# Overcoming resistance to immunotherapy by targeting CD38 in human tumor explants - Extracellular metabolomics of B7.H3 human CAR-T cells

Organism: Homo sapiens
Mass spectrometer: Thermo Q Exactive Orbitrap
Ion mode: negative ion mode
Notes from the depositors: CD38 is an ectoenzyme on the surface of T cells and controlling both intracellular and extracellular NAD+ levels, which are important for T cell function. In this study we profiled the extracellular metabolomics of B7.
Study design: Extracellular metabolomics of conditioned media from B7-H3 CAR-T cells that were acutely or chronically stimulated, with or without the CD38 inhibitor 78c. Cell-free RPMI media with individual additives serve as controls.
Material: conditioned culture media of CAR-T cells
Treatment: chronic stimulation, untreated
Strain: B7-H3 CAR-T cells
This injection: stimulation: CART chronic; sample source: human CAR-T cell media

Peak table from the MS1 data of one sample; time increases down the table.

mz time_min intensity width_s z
138.970 12.24 1.5e6 9 -
314.863 12.24 1.0e6 12 1
217.016 12.24 6.1e5 13 -
434.812 12.24 4.1e5 13 -
108.045 12.24 3.2e5 202 -
434.825 12.24 3.2e5 13 -
136.940 12.24 3.1e5 13 -
352.832 12.24 2.8e5 17 -
310.956 12.24 2.7e5 9 -
293.996 12.26 1.8e6 14 -
230.999 12.26 6.9e5 14 -
272.077 12.26 6.1e5 12 -
296.972 12.26 4.5e5 8 -
391.032 12.26 3.9e5 11 -
296.989 12.26 3.0e5 13 -
126.988 12.26 2.6e5 12 -
212.989 12.28 7.0e5 11 1
98.967 12.32 4.1e5 116 -
191.026 12.34 9.6e5 13 -
218.944 12.34 5.3e5 8 -
402.010 12.34 4.8e5 15 -
191.031 12.34 3.3e5 18 -
372.970 12.36 2.7e6 8 1
113.024 12.36 1.6e6 137 -
371.974 12.36 6.7e5 7 -
236.105 12.36 3.3e5 99 -
118.051 12.36 2.6e5 155 -
95.980 12.37 9.1e5 15 -
205.035 12.37 4.8e5 8 -
363.037 12.37 4.7e5 23 -
127.003 12.37 3.2e5 24 -
177.004 12.37 3.0e5 20 -
85.029 12.41 7.0e5 53 -
175.024 12.41 5.3e5 12 -
137.024 12.41 4.1e5 16 -
310.988 12.41 2.6e5 11 -
207.014 12.43 3.8e5 16 -
387.056 12.43 3.0e5 13 -
321.046 12.47 1.6e6 13 1
237.124 12.47 1.1e6 174 -
